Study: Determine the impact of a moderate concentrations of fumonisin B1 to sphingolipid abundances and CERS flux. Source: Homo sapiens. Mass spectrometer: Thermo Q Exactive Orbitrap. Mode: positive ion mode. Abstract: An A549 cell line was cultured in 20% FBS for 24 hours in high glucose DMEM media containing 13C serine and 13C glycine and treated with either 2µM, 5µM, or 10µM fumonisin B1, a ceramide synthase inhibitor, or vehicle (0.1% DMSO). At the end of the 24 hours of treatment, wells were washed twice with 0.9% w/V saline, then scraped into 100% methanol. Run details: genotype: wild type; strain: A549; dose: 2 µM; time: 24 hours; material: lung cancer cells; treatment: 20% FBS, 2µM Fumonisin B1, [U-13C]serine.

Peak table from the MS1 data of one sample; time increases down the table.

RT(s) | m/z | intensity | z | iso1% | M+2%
762 | 572.526 | 3.7e5 | - | - | -
762 | 1056.277 | 3.2e5 | - | - | -
762 | 1174.782 | 1.9e5 | - | - | -
763 | 610.541 | 1.5e6 | 1 | 44 | -
763 | 575.504 | 1.4e6 | 1 | 38 | -
763 | 537.488 | 4.8e5 | 1 | 49 | -
763 | 690.516 | 1.7e5 | - | - | -
763 | 822.602 | 1.8e6 | 1 | 60 | -
763 | 615.497 | 7.0e5 | 1 | 44 | -
763 | 339.290 | 3.6e5 | - | - | -
763 | 675.666 | 2.9e5 | - | - | -
763 | 844.584 | 2.6e5 | 1 | 52 | 76
763 | 692.692 | 2.4e5 | 1 | 59 | -
763 | 577.481 | 2.1e5 | - | - | -
763 | 673.650 | 1.5e5 | - | - | -
764 | 684.557 | 9.7e5 | 1 | 44 | 13
764 | 681.582 | 2.7e5 | - | - | -
764 | 845.623 | 1.6e5 | - | - | -
764 | 706.576 | 1.7e6 | 1 | 47 | 31
764 | 824.612 | 1.5e6 | 1 | 49 | -
764 | 828.684 | 1.4e6 | - | - | -
764 | 827.681 | 9.9e5 | - | - | -
764 | 839.692 | 9.5e5 | - | - | -
764 | 850.666 | 8.1e5 | - | - | -
764 | 837.686 | 7.6e5 | 1 | 64 | -
764 | 912.647 | 5.2e5 | 1 | 60 | -
764 | 786.638 | 5.1e5 | - | - | -
764 | 689.512 | 3.1e5 | - | - | -
764 | 648.620 | 2.5e5 | - | - | -
764 | 667.531 | 2.1e5 | - | - | -
765 | 809.671 | 7.2e5 | - | - | -
765 | 619.567 | 5.0e5 | 1 | 44 | -
765 | 774.601 | 4.8e5 | - | - | -
765 | 926.820 | 3.1e5 | - | - | -
765 | 899.647 | 2.5e5 | 1 | 60 | -
766 | 810.638 | 3.7e5 | 1 | 42 | -
766 | 874.654 | 3.5e5 | - | - | -
766 | 696.666 | 3.1e5 | - | - | -
766 | 821.586 | 1.5e5 | - | - | -
766 | 762.601 | 1.4e6 | - | - | -
766 | 877.664 | 1.2e6 | 1 | 64 | 22
766 | 605.624 | 8.3e5 | 1 | 57 | -
766 | 851.663 | 7.8e5 | 1 | 50 | 46
766 | 310.310 | 3.7e5 | - | - | -
766 | 603.608 | 2.3e5 | - | - | -
766 | 998.310 | 2.1e5 | - | - | -
766 | 997.312 | 1.7e5 | - | - | -
766 | 1228.014 | 1.7e5 | - | - | -
766 | 627.605 | 1.7e5 | - | - | -
767 | 622.650 | 5.7e5 | 1 | 47 | -
767 | 807.664 | 4.1e5 | - | - | -
767 | 1485.144 | 2.5e5 | 1 | 57 | -
767 | 503.108 | 2.4e5 | - | - | -
767 | 1087.158 | 2.2e5 | 1 | 71 | -
767 | 603.524 | 1.8e5 | - | - | -
767 | 689.645 | 2.9e5 | 1 | 61 | -
767 | 775.606 | 2.6e5 | - | - | -
767 | 768.531 | 2.2e5 | - | - | -
767 | 725.165 | 1.7e5 | - | - | -
767 | 429.089 | 1.5e5 | - | - | -
767 | 807.611 | 1.5e5 | - | - | -
768 | 660.557 | 1.2e6 | 1 | 47 | -
768 | 665.512 | 4.6e5 | 1 | 43 | -
768 | 1482.125 | 2.8e5 | - | - | -
768 | 875.657 | 2.7e5 | - | - | -
768 | 910.310 | 2.5e5 | - | - | -
768 | 936.803 | 2.1e5 | - | - | -
768 | 1532.141 | 1.7e5 | - | - | -
768 | 888.328 | 1.4e6 | 1 | 40 | -
768 | 905.354 | 1.0e6 | 1 | 30 | -
768 | 1460.144 | 5.9e5 | 1 | 82 | 66
768 | 392.293 | 3.4e5 | - | - | -
768 | 1484.140 | 2.6e5 | - | - | -
768 | 1185.046 | 1.7e5 | - | - | -
769 | 848.659 | 1.4e6 | 1 | 52 | -
769 | 643.530 | 4.9e5 | 1 | 46 | -
769 | 1510.161 | 3.7e5 | 1 | 73 | 48
769 | 940.681 | 3.3e5 | 1 | 69 | -
769 | 824.556 | 2.5e5 | - | - | -
769 | 857.680 | 1.6e5 | - | - | -
769 | 808.668 | 1.5e6 | - | - | -
769 | 802.573 | 1.3e6 | 1 | 47 | 17
769 | 646.614 | 5.0e5 | 1 | 50 | -
769 | 639.572 | 4.2e5 | 1 | 50 | -
769 | 628.603 | 1.5e5 | - | - | -
770 | 826.677 | 1.9e6 | - | - | -
770 | 1194.068 | 9.2e5 | 1 | 72 | 40
770 | 624.502 | 9.1e5 | 1 | 37 | -
770 | 602.567 | 7.1e5 | - | - | -
770 | 567.529 | 6.6e5 | - | - | -
770 | 586.546 | 5.8e5 | - | - | -
770 | 563.504 | 5.2e5 | 1 | 46 | -
770 | 598.541 | 4.7e5 | 1 | 46 | -
770 | 1189.112 | 3.0e5 | 1 | 70 | -
770 | 664.625 | 2.8e5 | - | - | -
770 | 806.569 | 2.0e5 | - | - | -
770 | 625.520 | 1.9e5 | - | - | -
770 | 825.685 | 1.3e6 | - | - | -
770 | 480.514 | 1.1e6 | 1 | 35 | -
770 | 1136.805 | 5.0e5 | 1 | 82 | 80
770 | 847.666 | 2.7e5 | - | - | -
770 | 1000.825 | 2.2e5 | - | - | -
770 | 849.620 | 1.9e5 | - | - | -
771 | 784.668 | 1.4e6 | 1 | 56 | 95
771 | 766.657 | 6.0e5 | 1 | 53 | 79
771 | 806.649 | 5.7e5 | 1 | 52 | -
771 | 607.522 | 3.3e5 | - | - | -
771 | 855.697 | 2.8e5 | 1 | 59 | -
771 | 1160.794 | 2.5e5 | - | - | -
771 | 750.734 | 2.3e5 | 1 | 64 | -
771 | 1158.787 | 2.1e5 | 1 | 82 | -
771 | 644.598 | 1.6e5 | - | - | -
771 | 592.575 | 1.5e5 | - | - | -
771 | 829.652 | 1.7e6 | - | - | -
771 | 850.629 | 4.5e5 | - | - | -
771 | 854.729 | 4.0e5 | - | - | -
771 | 606.610 | 2.4e5 | - | - | -
771 | 641.512 | 1.8e5 | - | - | -
772 | 636.557 | 4.6e5 | 1 | 36 | -
772 | 601.520 | 2.7e5 | 1 | 49 | -
772 | 732.591 | 1.5e6 | 1 | 53 | 29
772 | 657.583 | 5.9e5 | 1 | 39 | -
772 | 591.572 | 3.6e5 | - | - | -
772 | 615.571 | 2.0e5 | - | - | -
772 | 857.702 | 1.7e5 | - | - | -
773 | 804.592 | 9.6e5 | 1 | 49 | -
773 | 916.680 | 8.8e5 | 1 | 59 | 19
773 | 830.655 | 5.1e5 | - | - | -
773 | 820.584 | 4.3e5 | 1 | 53 | -
773 | 868.619 | 2.4e5 | 1 | 86 | -
773 | 760.622 | 2.0e5 | - | - | -
773 | 866.606 | 1.9e5 | - | - | -
774 | 846.637 | 1.4e6 | 1 | 54 | -
774 | 839.660 | 3.1e5 | - | - | -
774 | 752.714 | 3.0e5 | - | - | -
774 | 867.610 | 2.4e5 | - | - | -
774 | 940.555 | 2.3e5 | - | - | -
774 | 896.636 | 1.7e5 | - | - | -
774 | 832.665 | 6.5e5 | 1 | 58 | 103
774 | 810.756 | 5.1e5 | 1 | 56 | -
774 | 827.693 | 4.6e5 | 1 | 65 | -
774 | 783.612 | 4.5e5 | 1 | 54 | -
775 | 827.631 | 5.0e5 | - | - | -
775 | 1012.728 | 2.8e5 | 1 | 78 | 91
775 | 631.622 | 2.6e5 | - | - | -
775 | 837.774 | 1.9e5 | - | - | -
775 | 810.683 | 1.6e6 | 1 | 61 | -
775 | 990.746 | 9.7e5 | 1 | 72 | 76
775 | 793.674 | 5.3e5 | - | - | -
775 | 826.626 | 4.6e5 | - | - | -
775 | 748.586 | 3.5e5 | - | - | -
775 | 823.662 | 1.9e5 | - | - | -
775 | 771.639 | 1.7e5 | - | - | -
775 | 792.589 | 1.6e5 | - | - | -
776 | 803.693 | 1.2e6 | 1 | 40 | 13
776 | 794.678 | 1.0e6 | 1 | 51 | -
776 | 802.690 | 6.3e5 | - | - | -
776 | 792.671 | 5.9e5 | - | - | -
776 | 632.625 | 3.9e5 | - | - | -
776 | 648.630 | 3.2e5 | - | - | -
776 | 749.591 | 2.8e5 | 1 | 60 | -
776 | 600.520 | 2.8e5 | - | - | -
776 | 956.578 | 2.8e5 | - | - | -
776 | 1576.338 | 2.4e5 | 1 | 103 | -
776 | 972.735 | 2.2e5 | 1 | 60 | 90
776 | 763.642 | 2.2e5 | - | - | -
776 | 888.646 | 7.4e5 | 1 | 66 | -
776 | 630.619 | 3.8e5 | - | - | -
776 | 869.674 | 2.8e5 | - | - | -
777 | 698.255 | 9.8e5 | 1 | 51 | 37
777 | 1600.347 | 4.1e5 | 1 | 120 | -
777 | 939.551 | 2.4e5 | - | - | -
777 | 1231.511 | 2.4e5 | - | - | -
777 | 757.595 | 1.1e6 | 1 | 34 | -
777 | 1602.354 | 8.3e5 | 1 | 75 | 74
777 | 821.734 | 8.2e5 | - | - | -
777 | 762.636 | 3.7e5 | - | - | -
777 | 1545.259 | 2.3e5 | - | - | -
777 | 802.660 | 2.1e5 | - | - | -
777 | 426.319 | 2.1e5 | - | - | -
777 | 753.716 | 2.0e5 | - | - | -
777 | 1650.855 | 1.7e5 | 2 | 277 | -
777 | 686.593 | 1.6e5 | - | - | -
777 | 872.652 | 1.6e5 | - | - | -
778 | 868.670 | 1.0e6 | - | - | -
778 | 392.192 | 7.4e5 | - | - | -
778 | 634.613 | 4.4e5 | 1 | 57 | -
778 | 321.174 | 3.0e5 | - | - | -
778 | 1234.026 | 2.3e5 | - | - | -
778 | 640.318 | 1.6e5 | - | - | -
778 | 1543.253 | 1.5e5 | - | - | -
778 | 851.641 | 1.3e6 | 1 | 61 | 92
778 | 1369.385 | 1.1e6 | 1 | 104 | 105
778 | 1626.364 | 1.0e6 | 1 | 130 | -
778 | 506.530 | 9.6e5 | 1 | 43 | -
778 | 1060.283 | 5.2e5 | 1 | 34 | -
778 | 1650.352 | 5.2e5 | 1 | 91 | 57
778 | 1635.420 | 4.8e5 | 1 | 98 | -
778 | 1593.267 | 3.3e5 | 1 | 91 | 87
778 | 783.600 | 3.2e5 | - | - | -
